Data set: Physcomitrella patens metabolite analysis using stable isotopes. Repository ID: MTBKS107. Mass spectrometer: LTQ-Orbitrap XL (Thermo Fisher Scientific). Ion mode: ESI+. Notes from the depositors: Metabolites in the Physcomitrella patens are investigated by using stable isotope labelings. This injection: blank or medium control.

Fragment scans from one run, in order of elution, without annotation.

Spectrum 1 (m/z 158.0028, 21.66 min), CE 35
107.024 = 28; 117.009 = 100

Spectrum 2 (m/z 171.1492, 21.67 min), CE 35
89.861 = 2; 111.097 = 12; 113.006 = 14; 114.058 = 2; 125.147 = 10; 127.055 = 8; 130.040 = 36; 138.932 = 7; 143.157 = 29; 153.080 = 100

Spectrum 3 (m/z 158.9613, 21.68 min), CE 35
97.030 = 100; 101.097 = 3; 107.090 = 3; 115.032 = 18; 117.070 = 11; 118.094 = 10; 129.076 = 8

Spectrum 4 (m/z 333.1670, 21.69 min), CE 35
259.197 = 5; 284.202 = 52; 285.201 = 9; 291.168 = 100; 292.215 = 18; 301.145 = 6; 302.065 = 10; 316.148 = 10; 317.126 = 2

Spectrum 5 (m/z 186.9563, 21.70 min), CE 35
97.082 = 15; 115.053 = 27; 124.985 = 26; 128.998 = 10; 143.087 = 22; 145.999 = 100; 163.945 = 9; 169.094 = 2

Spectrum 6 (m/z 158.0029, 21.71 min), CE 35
107.029 = 27; 117.066 = 100

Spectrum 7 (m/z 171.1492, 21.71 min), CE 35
77.084 = 30; 94.928 = 2; 99.074 = 2; 100.966 = 6; 115.012 = 4; 125.982 = 3; 129.084 = 8; 130.102 = 36; 135.150 = 16; 139.093 = 3; 140.957 = 3; 147.837 = 2; 153.151 = 100; 154.174 = 11; 156.025 = 8; 158.868 = 4

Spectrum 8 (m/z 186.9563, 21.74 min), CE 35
97.047 = 16; 114.997 = 27; 124.998 = 22; 129.068 = 9; 142.994 = 18; 144.062 = 2; 145.935 = 100; 146.987 = 4; 163.950 = 8; 169.097 = 5

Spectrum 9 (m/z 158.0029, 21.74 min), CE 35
107.052 = 28; 117.028 = 100

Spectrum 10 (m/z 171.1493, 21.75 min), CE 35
83.003 = 13; 94.082 = 3; 95.080 = 17; 101.037 = 10; 109.127 = 18; 111.124 = 9; 112.014 = 12; 114.062 = 3; 125.157 = 63; 127.145 = 5; 129.118 = 25; 130.123 = 100; 136.092 = 12; 137.834 = 4; 143.034 = 55; 156.184 = 5

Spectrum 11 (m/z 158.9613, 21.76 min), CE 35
97.036 = 100; 101.087 = 3; 107.002 = 3; 114.955 = 18; 117.072 = 9; 118.059 = 11; 129.000 = 8

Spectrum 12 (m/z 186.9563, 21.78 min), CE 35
97.078 = 18; 114.998 = 29; 125.020 = 24; 129.108 = 9; 142.184 = 6; 143.045 = 20; 145.979 = 100; 147.028 = 4; 163.954 = 7; 169.119 = 6

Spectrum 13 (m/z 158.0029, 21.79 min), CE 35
107.023 = 27; 117.049 = 100

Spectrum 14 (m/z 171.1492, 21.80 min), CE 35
72.099 = 100; 101.129 = 5; 109.072 = 2; 111.122 = 4; 112.893 = 5; 130.046 = 33; 136.090 = 9; 143.056 = 24; 150.180 = 9; 153.174 = 81; 154.157 = 17; 161.161 = 3

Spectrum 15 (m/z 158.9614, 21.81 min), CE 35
97.069 = 100; 101.051 = 3; 107.058 = 3; 114.992 = 18; 117.090 = 7; 118.097 = 8; 129.003 = 9

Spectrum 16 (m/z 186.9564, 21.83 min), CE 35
88.094 = 3; 97.059 = 18; 114.996 = 30; 124.968 = 24; 128.993 = 9; 136.042 = 2; 142.002 = 4; 142.982 = 19; 145.955 = 100; 146.993 = 5; 163.952 = 9; 169.130 = 6

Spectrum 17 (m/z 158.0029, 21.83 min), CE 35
107.109 = 28; 117.045 = 100

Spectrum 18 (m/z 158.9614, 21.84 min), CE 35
97.022 = 100; 101.073 = 3; 107.132 = 2; 114.966 = 20; 117.054 = 8; 118.004 = 10; 128.977 = 10

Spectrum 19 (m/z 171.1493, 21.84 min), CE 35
95.019 = 4; 97.091 = 2; 130.065 = 41; 136.100 = 11; 139.044 = 4; 147.936 = 8; 153.128 = 100; 154.171 = 23; 156.143 = 3; 161.992 = 4

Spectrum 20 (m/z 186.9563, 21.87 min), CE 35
97.040 = 16; 115.003 = 29; 124.996 = 25; 128.986 = 10; 142.011 = 4; 143.011 = 21; 144.036 = 2; 145.186 = 5; 146.006 = 100; 146.975 = 4; 164.072 = 7; 169.096 = 7

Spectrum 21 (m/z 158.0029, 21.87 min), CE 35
107.073 = 26; 117.036 = 100

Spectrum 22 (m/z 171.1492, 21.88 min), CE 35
107.102 = 3; 113.087 = 3; 125.086 = 16; 128.156 = 2; 130.043 = 42; 135.174 = 8; 136.171 = 6; 153.141 = 100; 154.172 = 19; 156.196 = 9; 158.960 = 3

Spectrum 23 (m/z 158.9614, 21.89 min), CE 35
97.068 = 100; 101.077 = 3; 107.121 = 3; 114.969 = 18; 117.009 = 9; 118.071 = 10; 129.017 = 9

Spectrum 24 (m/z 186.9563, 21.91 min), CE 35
88.102 = 2; 97.043 = 16; 115.003 = 29; 124.983 = 22; 129.084 = 8; 142.087 = 4; 143.033 = 20; 145.968 = 100; 147.029 = 4; 163.869 = 10; 169.164 = 6

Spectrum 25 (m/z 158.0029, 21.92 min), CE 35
107.008 = 27; 117.011 = 100

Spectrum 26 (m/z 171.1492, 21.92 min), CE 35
93.131 = 15; 111.111 = 9; 116.071 = 3; 125.134 = 8; 130.153 = 47; 135.076 = 20; 136.107 = 10; 141.167 = 12; 142.968 = 28; 148.019 = 12; 153.085 = 100; 154.028 = 17; 161.898 = 4; 163.161 = 4

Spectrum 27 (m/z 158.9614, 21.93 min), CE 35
97.014 = 100; 100.973 = 3; 115.002 = 20; 117.018 = 8; 118.100 = 8; 129.054 = 9

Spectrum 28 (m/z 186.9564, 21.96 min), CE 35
97.058 = 17; 114.992 = 28; 125.001 = 23; 128.991 = 8; 141.997 = 4; 142.976 = 22; 145.950 = 100; 147.039 = 5; 163.906 = 9; 169.124 = 6

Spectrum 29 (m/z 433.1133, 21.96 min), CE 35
295.125 = 3; 313.125 = 17; 337.156 = 7; 367.171 = 20; 379.130 = 7; 397.165 = 30; 415.110 = 100

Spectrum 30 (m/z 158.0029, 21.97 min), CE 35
107.058 = 28; 117.024 = 100

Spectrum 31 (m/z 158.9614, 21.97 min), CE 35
97.016 = 100; 101.056 = 4; 107.141 = 3; 114.941 = 18; 117.085 = 11; 118.104 = 9; 129.056 = 8

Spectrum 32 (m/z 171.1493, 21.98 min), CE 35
77.108 = 2; 89.113 = 100; 130.124 = 3; 153.160 = 8

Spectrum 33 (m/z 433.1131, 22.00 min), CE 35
283.046 = 2; 295.141 = 3; 313.137 = 19; 314.110 = 3; 337.180 = 9; 343.181 = 2; 367.159 = 24; 368.131 = 5; 379.150 = 6; 397.119 = 32; 398.102 = 7; 415.098 = 100; 416.249 = 21

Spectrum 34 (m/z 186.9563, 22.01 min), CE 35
88.094 = 2; 97.024 = 17; 114.992 = 31; 125.020 = 25; 129.054 = 9; 142.979 = 23; 145.956 = 100; 163.973 = 10; 169.137 = 3

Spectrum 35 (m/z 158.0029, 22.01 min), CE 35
107.088 = 26; 117.037 = 100

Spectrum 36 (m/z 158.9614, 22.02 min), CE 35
97.024 = 100; 101.063 = 3; 107.022 = 3; 115.096 = 17; 117.029 = 13; 118.079 = 9; 129.041 = 8

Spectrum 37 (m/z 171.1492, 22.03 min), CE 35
72.091 = 16; 89.120 = 100; 130.090 = 3; 153.139 = 5

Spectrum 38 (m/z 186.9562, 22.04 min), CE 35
97.044 = 16; 115.003 = 26; 125.024 = 23; 129.118 = 9; 143.013 = 21; 145.936 = 100; 146.987 = 4; 163.890 = 8; 169.155 = 5

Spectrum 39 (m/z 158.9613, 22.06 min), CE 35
97.046 = 100; 101.011 = 3; 107.075 = 4; 115.087 = 18; 117.041 = 14; 118.033 = 8; 129.053 = 8

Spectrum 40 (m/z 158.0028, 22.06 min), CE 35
107.121 = 25; 117.045 = 100
